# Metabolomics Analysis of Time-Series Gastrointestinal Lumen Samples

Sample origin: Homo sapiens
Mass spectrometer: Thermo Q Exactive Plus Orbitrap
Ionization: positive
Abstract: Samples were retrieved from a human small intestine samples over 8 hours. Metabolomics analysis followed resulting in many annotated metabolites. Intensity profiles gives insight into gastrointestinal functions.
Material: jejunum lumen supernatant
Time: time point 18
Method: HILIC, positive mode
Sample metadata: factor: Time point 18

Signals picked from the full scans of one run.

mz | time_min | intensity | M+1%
139.123 | 12.26 | 1.2e6 | -
77.039 | 12.27 | 1.7e6 | 10
60.045 | 12.27 | 9.0e5 | -
83.061 | 12.27 | 4.4e5 | -
73.084 | 12.27 | 3.3e5 | -
144.139 | 12.28 | 1.7e5 | -
95.049 | 12.29 | 6.7e5 | -
142.004 | 12.29 | 2.0e5 | -
118.065 | 12.30 | 2.4e6 | -
122.097 | 12.30 | 8.8e5 | -
77.039 | 12.32 | 1.9e6 | -
101.079 | 12.32 | 4.6e5 | -
111.092 | 12.32 | 1.4e6 | -
142.004 | 12.32 | 2.0e5 | -
60.045 | 12.33 | 8.4e5 | -
111.092 | 12.35 | 1.4e6 | -
139.123 | 12.36 | 1.2e6 | -
114.092 | 12.38 | 6.7e5 | -
77.039 | 12.39 | 1.6e6 | -
60.045 | 12.39 | 8.1e5 | -
214.031 | 12.39 | 5.8e5 | -
102.128 | 12.40 | 2.1e6 | -
111.092 | 12.40 | 1.5e6 | -
84.960 | 12.40 | 6.8e5 | -
95.049 | 12.40 | 6.5e5 | -
116.107 | 12.40 | 6.5e5 | -
214.146 | 12.41 | 6.9e5 | -
102.128 | 12.42 | 2.1e6 | -
118.087 | 12.42 | 2.0e6 | -
77.039 | 12.42 | 1.8e6 | -
163.133 | 12.43 | 1.0e6 | -
60.045 | 12.44 | 7.6e5 | -
88.112 | 12.46 | 6.0e5 | -
214.150 | 12.46 | 4.7e5 | -
122.097 | 12.47 | 9.2e5 | -
88.112 | 12.47 | 6.3e5 | -
102.128 | 12.48 | 2.3e6 | -
139.123 | 12.49 | 1.2e6 | -
60.045 | 12.49 | 8.7e5 | -
102.128 | 12.50 | 2.1e6 | -
77.039 | 12.51 | 1.7e6 | -
83.061 | 12.53 | 4.4e5 | -
75.100 | 12.54 | 1.0e6 | -
122.097 | 12.54 | 9.3e5 | -
88.112 | 12.54 | 6.5e5 | -
74.094 | 12.54 | 2.1e5 | -
77.039 | 12.55 | 1.7e6 | 8
111.092 | 12.55 | 1.5e6 | -
116.107 | 12.55 | 7.7e5 | -
74.099 | 12.56 | 2.8e5 | -
139.123 | 12.56 | 1.2e6 | 11
95.049 | 12.58 | 6.1e5 | -
214.145 | 12.58 | 5.4e5 | -
139.123 | 12.59 | 1.3e6 | -
214.147 | 12.60 | 6.9e5 | 13
214.151 | 12.61 | 3.6e5 | -
185.165 | 12.61 | 2.5e5 | -
101.079 | 12.62 | 4.6e5 | -
118.065 | 12.62 | 2.2e6 | -
88.112 | 12.63 | 6.6e5 | -
74.099 | 12.64 | 2.3e5 | -
83.061 | 12.65 | 4.7e5 | -
214.033 | 12.66 | 6.6e5 | -
118.087 | 12.66 | 1.8e6 | -
75.100 | 12.66 | 1.2e6 | -
214.036 | 12.67 | 5.0e5 | -
142.004 | 12.68 | 1.9e5 | -
61.040 | 12.70 | 3.7e5 | -
88.112 | 12.70 | 6.3e5 | -
134.118 | 12.71 | 3.7e5 | -
118.087 | 12.72 | 1.8e6 | -
111.092 | 12.72 | 1.6e6 | -
115.123 | 12.72 | 6.0e5 | -
214.150 | 12.72 | 4.5e5 | -
142.004 | 12.72 | 1.8e5 | -
214.101 | 12.73 | 1.1e6 | -
214.144 | 12.74 | 4.7e5 | -
101.079 | 12.74 | 4.6e5 | -
80.948 | 12.74 | 1.9e5 | -
122.097 | 12.75 | 9.5e5 | -
117.139 | 12.75 | 2.4e5 | -
214.068 | 12.77 | 2.2e5 | -
90.092 | 12.77 | 2.4e6 | -
214.030 | 12.78 | 5.2e5 | -
116.107 | 12.79 | 6.6e5 | -
142.004 | 12.79 | 1.9e5 | -
118.087 | 12.80 | 1.8e6 | -
88.112 | 12.81 | 6.1e5 | -
77.039 | 12.82 | 1.8e6 | -
90.092 | 12.83 | 2.2e6 | -
214.036 | 12.83 | 3.8e5 | -
80.948 | 12.83 | 2.1e5 | -
142.004 | 12.83 | 2.0e5 | -
214.151 | 12.83 | 4.5e5 | 18
77.039 | 12.84 | 1.6e6 | -
96.081 | 12.84 | 2.3e5 | -
102.128 | 12.89 | 2.0e6 | -
90.092 | 12.89 | 1.7e6 | -
111.092 | 12.89 | 1.5e6 | -
88.112 | 12.89 | 5.2e5 | -
383.401 | 12.89 | 1.7e5 | -
77.039 | 12.89 | 1.7e6 | -
95.049 | 12.90 | 5.8e5 | -
139.123 | 12.90 | 1.2e6 | -
214.033 | 12.90 | 6.8e5 | -
214.030 | 12.90 | 5.1e5 | -
83.061 | 12.90 | 5.0e5 | -
77.039 | 12.91 | 2.0e6 | -
90.092 | 12.94 | 1.7e6 | -
118.087 | 12.94 | 1.7e6 | -
60.045 | 12.94 | 8.3e5 | -
83.061 | 12.94 | 5.4e5 | -
117.139 | 12.95 | 2.3e5 | -
111.092 | 12.98 | 1.4e6 | -
214.150 | 13.00 | 5.0e5 | -
61.040 | 13.00 | 3.3e5 | -
77.039 | 13.01 | 1.7e6 | -
122.097 | 13.01 | 1.1e6 | -
111.092 | 13.02 | 1.6e6 | -
210.198 | 13.02 | 2.3e5 | -
182.166 | 13.02 | 1.9e5 | -
143.155 | 13.03 | 2.4e5 | -
118.087 | 13.05 | 1.7e6 | -
139.123 | 13.05 | 1.2e6 | -
83.061 | 13.05 | 5.7e5 | -
88.112 | 13.05 | 5.7e5 | -
90.092 | 13.06 | 1.4e6 | -
116.107 | 13.06 | 5.7e5 | -
134.118 | 13.06 | 3.5e5 | -
77.039 | 13.07 | 1.5e6 | -
139.123 | 13.07 | 1.2e6 | -
214.035 | 13.07 | 5.5e5 | -
77.039 | 13.09 | 1.8e6 | -
167.155 | 13.09 | 5.8e5 | -
88.112 | 13.09 | 5.5e5 | -
214.068 | 13.10 | 1.8e5 | -
88.112 | 13.13 | 5.9e5 | -
214.144 | 13.13 | 4.7e5 | -
80.948 | 13.14 | 2.9e5 | -
90.977 | 13.14 | 2.0e5 | -
116.107 | 13.15 | 5.9e5 | -
60.045 | 13.16 | 1.0e6 | -
75.100 | 13.17 | 1.0e6 | -
61.040 | 13.17 | 3.1e5 | -
198.177 | 13.19 | 2.0e5 | -
122.097 | 13.20 | 1.2e6 | -
75.100 | 13.21 | 8.3e5 | -
77.039 | 13.22 | 1.9e6 | 7
60.045 | 13.22 | 8.6e5 | -
118.065 | 13.23 | 2.3e6 | -
214.150 | 13.24 | 5.3e5 | -
214.066 | 13.24 | 1.7e5 | -
111.092 | 13.24 | 1.3e6 | -
88.112 | 13.24 | 5.9e5 | -
116.107 | 13.24 | 4.6e5 | 7
83.061 | 13.25 | 7.0e5 | -
61.040 | 13.25 | 3.4e5 | -
139.123 | 13.26 | 1.1e6 | -
92.037 | 13.26 | 1.8e5 | -
74.099 | 13.27 | 1.9e5 | -
77.039 | 13.28 | 1.5e6 | -
111.092 | 13.28 | 1.4e6 | -
118.087 | 13.28 | 1.3e6 | -
214.034 | 13.29 | 6.4e5 | -
88.112 | 13.30 | 5.8e5 | -
214.031 | 13.32 | 5.7e5 | -
101.079 | 13.32 | 4.9e5 | -
113.108 | 13.33 | 2.2e6 | -
83.061 | 13.33 | 6.1e5 | -
90.092 | 13.33 | 7.5e5 | -
119.069 | 13.34 | 2.8e5 | -
60.045 | 13.36 | 8.4e5 | -
113.108 | 13.37 | 2.0e6 | 10
114.092 | 13.37 | 5.6e5 | -
102.128 | 13.37 | 1.4e6 | -
214.149 | 13.37 | 6.7e5 | 12
214.102 | 13.38 | 1.1e6 | 11
80.948 | 13.38 | 3.7e5 | -
139.123 | 13.38 | 1.1e6 | -
214.145 | 13.40 | 5.6e5 | -
114.092 | 13.40 | 5.8e5 | -
88.112 | 13.41 | 4.9e5 | -
72.081 | 13.41 | 2.3e6 | -
75.100 | 13.41 | 7.8e5 | -
83.061 | 13.41 | 6.7e5 | -
122.097 | 13.42 | 1.3e6 | -
113.108 | 13.42 | 2.0e6 | -
102.128 | 13.43 | 1.4e6 | -
88.112 | 13.43 | 4.9e5 | -
101.079 | 13.43 | 4.5e5 | -
77.039 | 13.44 | 1.8e6 | 6
102.128 | 13.44 | 1.3e6 | -
111.092 | 13.44 | 1.3e6 | -
118.066 | 13.45 | 2.4e6 | -
60.045 | 13.45 | 8.8e5 | -
214.031 | 13.46 | 6.5e5 | -
90.092 | 13.46 | 5.9e5 | -
72.081 | 13.46 | 2.0e6 | -
61.040 | 13.46 | 3.1e5 | -
214.036 | 13.47 | 5.0e5 | -
